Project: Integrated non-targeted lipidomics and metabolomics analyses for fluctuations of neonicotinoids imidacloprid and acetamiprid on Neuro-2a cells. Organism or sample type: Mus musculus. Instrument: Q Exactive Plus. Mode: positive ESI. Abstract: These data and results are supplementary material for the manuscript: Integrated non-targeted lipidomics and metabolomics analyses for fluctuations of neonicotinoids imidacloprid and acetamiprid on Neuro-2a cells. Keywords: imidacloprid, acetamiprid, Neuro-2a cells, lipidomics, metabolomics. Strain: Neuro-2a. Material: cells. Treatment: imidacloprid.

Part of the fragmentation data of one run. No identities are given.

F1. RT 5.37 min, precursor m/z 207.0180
strong (>30%): 115.9646 133.9751 156.9910
medium (5-30%): 184.0021 129.9801 207.0180 165.9913 150.0271
weak (<5%): 147.9907 134.9714

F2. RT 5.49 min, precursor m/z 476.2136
strong (>30%): 321.2220 265.1598 412.1708 356.1072
medium (5-30%): 322.2249 379.1263 426.1459 307.1092 80.9488 435.1906

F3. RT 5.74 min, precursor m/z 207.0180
strong (>30%): 115.9646 133.9750 156.9910
medium (5-30%): 184.0021 129.9801 207.0179 165.9914
weak (<5%): 150.0272 147.9906 134.9730

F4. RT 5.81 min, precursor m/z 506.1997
strong (>30%): 123.0246
medium (5-30%): 460.1667 442.1559 465.1733 411.1029 437.1515 261.1152 260.1078 246.0921 371.1652

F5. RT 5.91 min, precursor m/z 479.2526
strong (>30%): 405.2155 313.2742 166.9854
medium (5-30%): 446.2424 406.2169 209.0839 223.0119 208.9960 331.1779 233.0320

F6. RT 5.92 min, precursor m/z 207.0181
strong (>30%): 115.9646 133.9750 156.9910
medium (5-30%): 184.0021 207.0180 129.9802 165.9914
weak (<5%): 150.0271 147.9906 165.1139

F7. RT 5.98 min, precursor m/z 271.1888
strong (>30%): 271.1884
weak (<5%): 158.1543 254.2485 109.1018 57.0709 71.0864 95.0863 100.0764 69.0708 97.1017

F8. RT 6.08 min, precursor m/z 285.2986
strong (>30%): 285.2991
medium (5-30%): 233.9005 116.9723 261.8954 238.8793 116.1075
weak (<5%): 235.8960 256.8898 234.9010 251.9114

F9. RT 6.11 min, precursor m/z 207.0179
strong (>30%): 115.9646 133.9750 156.9910
medium (5-30%): 184.0021 165.9914 129.9802
weak (<5%): 207.0179 150.0271 147.9906 138.9804

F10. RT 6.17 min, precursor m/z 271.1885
strong (>30%): 271.1887
weak (<5%): 158.1544 254.2484 98.1076 57.0709 71.0865 97.1018 95.0863 109.1019 123.1172

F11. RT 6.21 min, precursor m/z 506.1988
strong (>30%): 123.0245 460.1670
medium (5-30%): 442.1566 437.1505 465.1719 260.1079 261.1141 411.1017 246.0933 302.1544

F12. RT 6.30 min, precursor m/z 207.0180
strong (>30%): 115.9646 133.9750
medium (5-30%): 156.9910 184.0021 165.9913
weak (<5%): 129.9801 207.0180 150.0271 134.9730 138.9804

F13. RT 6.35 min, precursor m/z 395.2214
strong (>30%): 189.0061 177.0061 173.0113 191.0217 203.0219 174.9905 331.1785 200.0220 187.0271 212.0221

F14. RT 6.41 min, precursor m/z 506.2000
strong (>30%): 123.0247 460.1673
medium (5-30%): 437.1503 442.1552 465.1725 246.0923 260.1075 184.8892 80.9487 302.1553

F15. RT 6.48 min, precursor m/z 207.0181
strong (>30%): 115.9645 133.9750
medium (5-30%): 156.9910 184.0020 165.9913
weak (<5%): 129.9802 207.0179 134.9711 138.9803 165.1138

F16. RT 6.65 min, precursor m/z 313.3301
strong (>30%): 313.3300 256.2640
medium (5-30%): 257.2674
weak (<5%): 57.0708 88.0764 102.0917

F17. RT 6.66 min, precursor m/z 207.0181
strong (>30%): 115.9646 133.9750
medium (5-30%): 184.0021 156.9910 165.9914
weak (<5%): 129.9801 207.0179 165.1137 138.9804 134.9729

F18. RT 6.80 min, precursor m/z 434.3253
strong (>30%): 388.3196 434.3266
medium (5-30%): 389.3231 251.0474
weak (<5%): 80.9486 342.3157

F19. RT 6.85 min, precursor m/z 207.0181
strong (>30%): 115.9646 133.9750
medium (5-30%): 184.0020 156.9910 165.9913
weak (<5%): 129.9801 207.0182 165.1137 138.9805 148.0871

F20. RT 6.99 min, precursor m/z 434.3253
strong (>30%): 388.3574 388.3181 251.0471
medium (5-30%): 389.3656 389.3170 95.0862 80.9487 90.9774 388.2790 98.1048

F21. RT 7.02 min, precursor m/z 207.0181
strong (>30%): 115.9646 133.9751
medium (5-30%): 184.0021 156.9910 165.9914
weak (<5%): 207.0180 129.9802 165.1137 138.9804

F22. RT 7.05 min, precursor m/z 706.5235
strong (>30%): 184.0739 589.4821
medium (5-30%): 140.0322 590.4860 409.2564 185.0771 549.4904 86.0972
weak (<5%): 311.2585 571.4713

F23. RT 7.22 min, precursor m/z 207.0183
strong (>30%): 115.9646 133.9750
medium (5-30%): 184.0020 156.9910
weak (<5%): 165.9913 129.9802 165.1138 207.0180 138.9803 148.0871

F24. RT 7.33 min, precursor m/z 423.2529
strong (>30%): 189.0061 177.0062 173.0112 191.0220 203.0218 187.0268 174.9907 359.2094 212.0219
medium (5-30%): 200.0220

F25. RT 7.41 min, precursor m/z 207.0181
strong (>30%): 115.9645 133.9749
medium (5-30%): 156.9909 184.0019
weak (<5%): 165.9913 207.0178 129.9801 165.1136 138.9804 148.0869

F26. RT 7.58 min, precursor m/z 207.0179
strong (>30%): 115.9645 133.9750
medium (5-30%): 184.0020 156.9910
weak (<5%): 165.9913 165.1137 129.9801 148.0871 207.0178 124.0874

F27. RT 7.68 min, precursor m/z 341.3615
strong (>30%): 341.3614 284.2955
medium (5-30%): 285.2989
weak (<5%): 57.0707 97.1019 98.1065 80.9488 83.0863 102.0919 88.0763

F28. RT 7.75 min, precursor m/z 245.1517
strong (>30%): 245.1520 202.1097 203.1296 163.0982 136.0872 107.9674 204.1250 162.1025 187.0984 110.0719

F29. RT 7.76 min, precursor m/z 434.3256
strong (>30%): 388.3186 388.3581 90.9774 80.9486
medium (5-30%): 434.3206 389.3213 388.2800 351.2520 82.9456 389.3618

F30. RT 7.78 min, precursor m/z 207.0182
strong (>30%): 115.9646 133.9751
medium (5-30%): 156.9911 184.0021 165.9914
weak (<5%): 165.1138 148.0872 129.9802 207.0181 150.1029

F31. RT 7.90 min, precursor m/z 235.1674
strong (>30%): 235.1667 111.0923 112.0876 124.0874 177.1141 151.0978 109.0767 150.1028 110.0719 97.0767

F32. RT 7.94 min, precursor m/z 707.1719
strong (>30%): 707.1710 184.0740
medium (5-30%): 91.0581 495.2658 73.0293 361.0266 357.0689 301.0598 114.0739 80.9488

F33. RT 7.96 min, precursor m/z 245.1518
strong (>30%): 245.1518 107.9674 202.1095 203.1297 163.0978 110.0718 136.0871 204.1249 162.1027 187.0983

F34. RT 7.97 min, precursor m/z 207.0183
strong (>30%): 115.9646 133.9751
medium (5-30%): 156.9910 184.0021 165.1137 165.9914
weak (<5%): 124.0874 148.0871 150.1028 129.9802

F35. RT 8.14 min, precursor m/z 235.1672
strong (>30%): 235.1668 111.0922 112.0876 150.1028 177.1137 124.0873 97.0767 138.1029 109.0766 218.1410

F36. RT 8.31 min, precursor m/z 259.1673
strong (>30%): 175.0979 216.1252 110.0718 136.0871 177.1139 151.0981 112.0876 109.0765 149.0825 217.1205

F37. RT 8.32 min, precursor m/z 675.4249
strong (>30%): 675.4247
medium (5-30%): 184.0737 75.0480
weak (<5%): 80.9487 336.2906 90.9774 419.1837 98.9197 75.0433 123.9411

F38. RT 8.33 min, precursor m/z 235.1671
strong (>30%): 235.1671 112.0875 111.0922 124.0873 150.1027 177.1137 149.0189 109.0765 110.0719 138.1027

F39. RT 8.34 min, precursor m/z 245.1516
strong (>30%): 245.1556 107.9673 202.1092 163.0980 203.1296 162.1026 204.1249 136.0871 110.0719 187.0983

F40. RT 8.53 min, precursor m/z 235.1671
strong (>30%): 235.1671 112.0875 149.0188 111.0921 124.0873 150.1027 177.1137 109.0766 138.1028 151.0976

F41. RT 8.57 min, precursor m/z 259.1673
strong (>30%): 259.1671 175.0981 216.1253 110.0718 136.0872 151.0980 217.1204 177.1140 112.0875 149.0823

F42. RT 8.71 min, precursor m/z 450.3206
strong (>30%): 358.3086 404.3153 450.3239
medium (5-30%): 360.3240 90.9773 359.3119 336.8022 80.9486 308.8086 334.8082

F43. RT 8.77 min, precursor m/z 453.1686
strong (>30%): 336.8035 385.1796 359.8192 318.7924 90.9773
medium (5-30%): 386.1839 80.9486 226.8943 325.8110 334.8084

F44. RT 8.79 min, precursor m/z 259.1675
strong (>30%): 259.1710 216.1252 175.0983 110.0720 112.0876 136.0873 109.0767 177.1141 151.0981 217.1210

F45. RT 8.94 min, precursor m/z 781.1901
strong (>30%): 184.0739 781.1900
medium (5-30%): 146.9819 91.0582 301.0616 86.0973 90.9775 361.0287 114.0742 299.0634

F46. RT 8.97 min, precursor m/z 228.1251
strong (>30%): 90.9774
medium (5-30%): 228.1252 187.0986 188.0936
weak (<5%): 202.1093 200.0938 189.1007 158.9645 161.0826 147.0670

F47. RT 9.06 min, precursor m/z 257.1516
strong (>30%): 257.1536 175.0983 214.1094 120.9878 110.0719 216.1271 149.0826 173.0824 148.0871 215.1296

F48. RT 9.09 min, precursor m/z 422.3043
strong (>30%): 90.9774 158.9645 80.9487
medium (5-30%): 82.9457 216.9237 375.3066 376.3195 294.0704 71.9830 184.8899

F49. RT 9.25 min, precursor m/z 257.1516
strong (>30%): 257.1537 175.0983 214.1094 216.1265 120.9877 110.0718 215.1050 148.0870 149.0825 173.0825

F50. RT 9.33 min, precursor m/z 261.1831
strong (>30%): 261.1829 112.0875 151.0978 177.1136 138.1027 136.0872 124.0874 111.0922 109.0765 110.0719

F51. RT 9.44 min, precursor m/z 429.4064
strong (>30%): 158.9645 90.9774
medium (5-30%): 226.9519 338.3423 359.0290 317.1359 189.0160 321.3158 301.1426 80.9487

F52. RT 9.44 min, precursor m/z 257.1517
strong (>30%): 257.1540 175.0982 214.1094 216.1267 120.9878 215.1055 110.0719 149.0822 148.0871 215.1299

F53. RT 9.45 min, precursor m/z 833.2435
strong (>30%): 184.0738 299.0622 239.0954 91.0580 167.0558 355.0705
medium (5-30%): 359.0287 114.0739 285.0103 225.0432

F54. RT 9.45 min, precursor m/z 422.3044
strong (>30%): 90.9774 158.9646 80.9486
medium (5-30%): 82.9455 375.3071 216.9234 376.3196 226.9524 98.1080 149.0186

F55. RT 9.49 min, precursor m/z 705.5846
strong (>30%): 184.0739 705.5831
medium (5-30%): 219.1747 257.0948 86.0971 185.0774 215.0472
weak (<5%): 90.9775 226.9521 495.2690

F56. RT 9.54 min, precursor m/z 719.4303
strong (>30%): 719.4305 184.0737 498.2837 226.9517 497.2805
medium (5-30%): 242.9255 90.9773 442.2202 158.9644 106.9511

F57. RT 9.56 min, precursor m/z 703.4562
strong (>30%): 703.4562
medium (5-30%): 184.0739 226.9519
weak (<5%): 158.9645 219.1751 257.0944 90.9774 215.0469 419.1832 98.1052

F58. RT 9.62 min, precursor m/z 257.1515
strong (>30%): 257.1538 175.0981 214.1094 216.1267 120.9877 110.0718 215.1049 148.0870 215.1294 149.0824

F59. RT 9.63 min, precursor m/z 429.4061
strong (>30%): 158.9644 90.9774
medium (5-30%): 226.9520 338.3421 189.0164 359.0295 321.3151 80.9487 317.1369 301.1420

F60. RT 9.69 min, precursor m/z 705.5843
strong (>30%): 184.0739 705.5841
medium (5-30%): 219.1750 257.0942 215.0473 90.9773 495.2659 226.9527 163.1122 158.9649

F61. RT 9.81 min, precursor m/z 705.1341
strong (>30%): 184.0739
medium (5-30%): 219.1750 257.0943 226.9518 90.9774 215.0480 158.9644 163.1121 495.2681 86.0973

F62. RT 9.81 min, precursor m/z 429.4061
strong (>30%): 158.9645 90.9774 226.9520
medium (5-30%): 338.3422 359.0291 91.0581 167.0559 321.3162 114.0739 317.1371

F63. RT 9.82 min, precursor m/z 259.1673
strong (>30%): 259.1674 175.0983 110.0719 216.1253 136.0873 112.0876 151.0981 177.1140 217.1208 109.0766

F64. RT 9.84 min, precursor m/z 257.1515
strong (>30%): 257.1535 175.0982 120.9877 214.1091 216.1268 149.0825 110.0718 215.1296 215.1054 136.0873

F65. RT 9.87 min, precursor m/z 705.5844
strong (>30%): 705.5847 184.0739
medium (5-30%): 219.1753 257.0943 226.9521 215.0474 90.9773 158.9646
weak (<5%): 161.0190 86.0972

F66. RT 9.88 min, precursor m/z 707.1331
strong (>30%): 705.5842 184.0737 495.2669 73.0293 90.9772
medium (5-30%): 551.3303 226.9522 158.9646 80.9486 496.2689

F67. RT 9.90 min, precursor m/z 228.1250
strong (>30%): 90.9774
medium (5-30%): 228.1249 187.0984
weak (<5%): 188.0925 158.9644 202.1094 147.0668 189.1011 200.0930 186.0776

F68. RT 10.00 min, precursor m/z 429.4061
strong (>30%): 158.9644 90.9773
medium (5-30%): 226.9518 338.3427 359.0291 91.0581 167.0561 321.3167
weak (<5%): 317.1362 189.0165

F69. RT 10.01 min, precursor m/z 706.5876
strong (>30%): 706.5875 184.0738
medium (5-30%): 90.9773 495.2664 158.9644 226.9521 453.3018
weak (<5%): 98.1072 185.0773 161.0192

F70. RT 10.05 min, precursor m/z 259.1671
strong (>30%): 259.1711 175.0981 216.1255 136.0872 110.0719 217.1204 177.1139 151.0980 112.0875 109.0765

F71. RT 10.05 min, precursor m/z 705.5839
strong (>30%): 705.5839 184.0738
medium (5-30%): 90.9774
weak (<5%): 226.9519 158.9644 161.0189 219.1754 495.2680 215.0476 185.0772

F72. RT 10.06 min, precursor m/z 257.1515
strong (>30%): 257.1536 175.0983 120.9878 214.1093 216.1271 110.0719 149.0825 215.1049 148.0869 215.1295

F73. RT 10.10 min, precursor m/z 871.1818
strong (>30%): 226.9520 242.9258 146.9822 158.9644
medium (5-30%): 184.0740 90.9773 621.4852 86.0972 106.9513 174.9386

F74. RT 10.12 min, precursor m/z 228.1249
strong (>30%): 90.9773
medium (5-30%): 228.1248
weak (<5%): 187.0980 188.0931 158.9644 161.0824 202.1090 186.0773 189.1010 200.0935

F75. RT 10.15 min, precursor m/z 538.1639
strong (>30%): 299.0622 300.0627 167.0558 301.0599 91.0580
medium (5-30%): 168.0559 345.9771 239.0953 344.9763 114.0738

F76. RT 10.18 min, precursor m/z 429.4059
strong (>30%): 158.9644 90.9773
medium (5-30%): 226.9519 338.3417 91.0581 359.0289 189.0164 317.1373 167.0556
weak (<5%): 80.9486

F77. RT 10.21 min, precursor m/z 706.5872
strong (>30%): 706.5870
medium (5-30%): 184.0736 90.9773 495.2688 158.9645 226.9523
weak (<5%): 453.3029 289.2175 185.0770 80.9485

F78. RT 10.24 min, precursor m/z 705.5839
strong (>30%): 705.5839
medium (5-30%): 184.0738 90.9773
weak (<5%): 158.9642 226.9521 161.0188 289.2168 495.2677 257.0939 219.1752

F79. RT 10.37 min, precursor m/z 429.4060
strong (>30%): 158.9644 90.9773
medium (5-30%): 226.9518 338.3415 165.0915 359.0281
weak (<5%): 91.0580 321.3155 189.0162 80.9484

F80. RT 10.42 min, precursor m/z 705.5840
strong (>30%): 184.0737 705.5835
weak (<5%): 86.0971 90.9772

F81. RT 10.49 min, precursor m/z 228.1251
strong (>30%): 90.9773
medium (5-30%): 228.1249
weak (<5%): 187.0983 188.0926 158.9644 202.1090 161.0822 189.1011 201.1140 186.0775

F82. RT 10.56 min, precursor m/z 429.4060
strong (>30%): 158.9644 90.9773
medium (5-30%): 226.9520 338.3423 91.0581 359.0289 303.3051 321.3156
weak (<5%): 317.1358 97.1019

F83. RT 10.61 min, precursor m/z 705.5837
strong (>30%): 184.0738 705.5839
medium (5-30%): 86.0972

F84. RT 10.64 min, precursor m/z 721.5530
strong (>30%): 397.2754 184.0737
medium (5-30%): 226.9513 90.9772 398.2794 158.9646 146.9820 96.9225 59.0612 98.1080

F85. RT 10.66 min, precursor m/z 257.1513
strong (>30%): 257.1533 175.0981 214.1092 120.9876 216.1266 110.0718 148.0869 134.0714 136.0871 149.0824

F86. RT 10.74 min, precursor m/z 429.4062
strong (>30%): 158.9644 90.9773
medium (5-30%): 226.9519 338.3423 359.0281 321.3156 189.0162 97.1019 317.1366 91.0582

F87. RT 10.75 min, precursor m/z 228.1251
strong (>30%): 90.9774
medium (5-30%): 228.1251 187.0989
weak (<5%): 188.0928 158.9644 202.1093 161.0824 189.1009 147.0669 186.0771

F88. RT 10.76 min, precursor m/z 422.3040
strong (>30%): 90.9774 158.9646 80.9487
medium (5-30%): 82.9457 375.3073 149.0190 218.9206 216.9218 98.1062 226.9524

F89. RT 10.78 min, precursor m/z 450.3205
strong (>30%): 358.3087 404.3148 450.3244 90.9775 360.3244
medium (5-30%): 359.3121 80.9487 315.1912 405.3200 107.9674

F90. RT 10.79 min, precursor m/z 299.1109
strong (>30%): 299.1105 213.0738 90.9774 110.0718 80.9486 112.0875 136.0871
medium (5-30%): 162.9982 257.1530 195.0632

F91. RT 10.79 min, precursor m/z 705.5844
strong (>30%): 184.0738 705.5842
weak (<5%): 86.0971

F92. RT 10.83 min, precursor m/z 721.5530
strong (>30%): 397.2754 184.0738
medium (5-30%): 90.9773 226.9515 158.9646 398.2784 146.9821 219.1745 80.9488 106.9509

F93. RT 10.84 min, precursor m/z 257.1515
strong (>30%): 257.1536 120.9877 216.1269 175.0981 214.1089 110.0719 148.0870 149.0825 215.1052 215.1296

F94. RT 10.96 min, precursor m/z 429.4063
strong (>30%): 158.9645 90.9774
medium (5-30%): 226.9520 338.3426 359.0293 317.1351 91.0581
weak (<5%): 80.9486 301.1420 97.1019

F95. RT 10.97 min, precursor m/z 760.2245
strong (>30%): 184.0739 299.0624
medium (5-30%): 167.0559 91.0581 300.0629 359.0293 239.0956 185.0775 360.0295 114.0739

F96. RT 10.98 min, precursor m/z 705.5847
strong (>30%): 184.0738 705.5841
weak (<5%): 86.0972

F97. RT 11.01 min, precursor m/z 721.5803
strong (>30%): 397.2754 184.0740
medium (5-30%): 398.2789 90.9773 226.9519 158.9642 98.1083 59.0613 106.9511 721.5812

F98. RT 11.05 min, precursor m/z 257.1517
strong (>30%): 257.1538 120.9877 175.0983 214.1099 216.1269 149.0827 148.0870 110.0719 215.1298 173.0825

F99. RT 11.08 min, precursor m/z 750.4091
strong (>30%): 709.3819 710.3861 750.4083
medium (5-30%): 184.0739 226.9521 87.0924 693.3524 90.9773
weak (<5%): 158.9647 81.0707

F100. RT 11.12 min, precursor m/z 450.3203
strong (>30%): 358.3086 404.3150 450.3241 90.9774 360.3247
medium (5-30%): 336.8044 359.3118 405.3179 80.9485 334.8075

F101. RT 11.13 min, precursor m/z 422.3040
strong (>30%): 90.9773 80.9486 158.9647
medium (5-30%): 82.9457 216.9235 375.3076 226.9520 376.3167 98.1093 218.9211

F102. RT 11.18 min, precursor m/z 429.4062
strong (>30%): 158.9644 90.9774
medium (5-30%): 226.9520 338.3423 321.3152 91.0581 359.0291 80.9486 301.1421 317.1363

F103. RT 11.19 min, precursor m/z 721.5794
strong (>30%): 397.2756 184.0739
medium (5-30%): 398.2790 226.9518 90.9773
weak (<5%): 158.9646 59.0613 347.2934 721.5819

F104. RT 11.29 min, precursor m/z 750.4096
strong (>30%): 709.3822 710.3845 750.4070
medium (5-30%): 226.9519 693.3493 87.0924 158.9648 90.9772 184.0739
weak (<5%): 242.9261

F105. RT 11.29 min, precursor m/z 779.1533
strong (>30%): 146.9821 226.9517
medium (5-30%): 86.0972 597.4866 90.9775 158.9644 216.9230 575.5054 500.3952 236.1505

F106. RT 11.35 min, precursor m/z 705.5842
strong (>30%): 184.0738 705.5839
medium (5-30%): 86.0972
weak (<5%): 90.9773 158.9647 226.9517

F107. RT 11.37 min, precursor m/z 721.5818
strong (>30%): 397.2755 184.0738
medium (5-30%): 398.2792
weak (<5%): 226.9522 158.9644 721.5826 90.9774 161.0187 347.2911 216.9226

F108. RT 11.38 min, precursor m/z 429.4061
strong (>30%): 158.9645 90.9774
medium (5-30%): 226.9520 338.3421 359.0301 317.1369 80.9487 321.3154 91.0581 97.1019

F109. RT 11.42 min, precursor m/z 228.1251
strong (>30%): 90.9774
medium (5-30%): 228.1248 187.0983
weak (<5%): 188.0933 158.9646 189.1011 202.1093 147.0668 200.0933 161.0824

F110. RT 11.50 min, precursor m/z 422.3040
strong (>30%): 90.9774 158.9646 80.9486 375.3066
medium (5-30%): 376.3174 82.9456 226.9523 422.3022 218.9193 98.1061

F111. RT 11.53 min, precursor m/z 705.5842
strong (>30%): 184.0738 705.5841
weak (<5%): 90.9774 86.0971 226.9514 125.0004 161.0190

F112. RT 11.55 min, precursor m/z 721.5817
strong (>30%): 397.2757 184.0739
medium (5-30%): 398.2784 347.2928 226.9528 90.9774
weak (<5%): 158.9643 185.0772 721.5825 98.1059

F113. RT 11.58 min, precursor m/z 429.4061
strong (>30%): 158.9645 90.9773
medium (5-30%): 226.9519 338.3427 321.3156 359.0289 80.9487 317.1361
weak (<5%): 189.0163 301.1422

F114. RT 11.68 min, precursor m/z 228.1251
strong (>30%): 90.9773
medium (5-30%): 228.1249 187.0983
weak (<5%): 188.0924 158.9644 161.0824 201.1137 202.1091 189.1010 146.0718

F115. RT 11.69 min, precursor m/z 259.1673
strong (>30%): 259.1673 136.0872 110.0719 175.0979 112.0876 216.1252 177.1139 217.1208 151.0981 123.9413

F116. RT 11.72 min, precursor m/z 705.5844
strong (>30%): 184.0738 705.5840
weak (<5%): 86.0972 90.9772 495.2651 226.9513 158.9641 185.0773

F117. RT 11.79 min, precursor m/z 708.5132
strong (>30%): 495.2672 551.3300 496.2704
medium (5-30%): 439.2048 552.3333 184.0739 607.3926 55.0299
weak (<5%): 440.2076 608.3956

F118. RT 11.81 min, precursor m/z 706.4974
strong (>30%): 495.2671 184.0738 551.3297
medium (5-30%): 496.2705 439.2043 552.3331 607.3930 55.0301
weak (<5%): 440.2078 86.0972
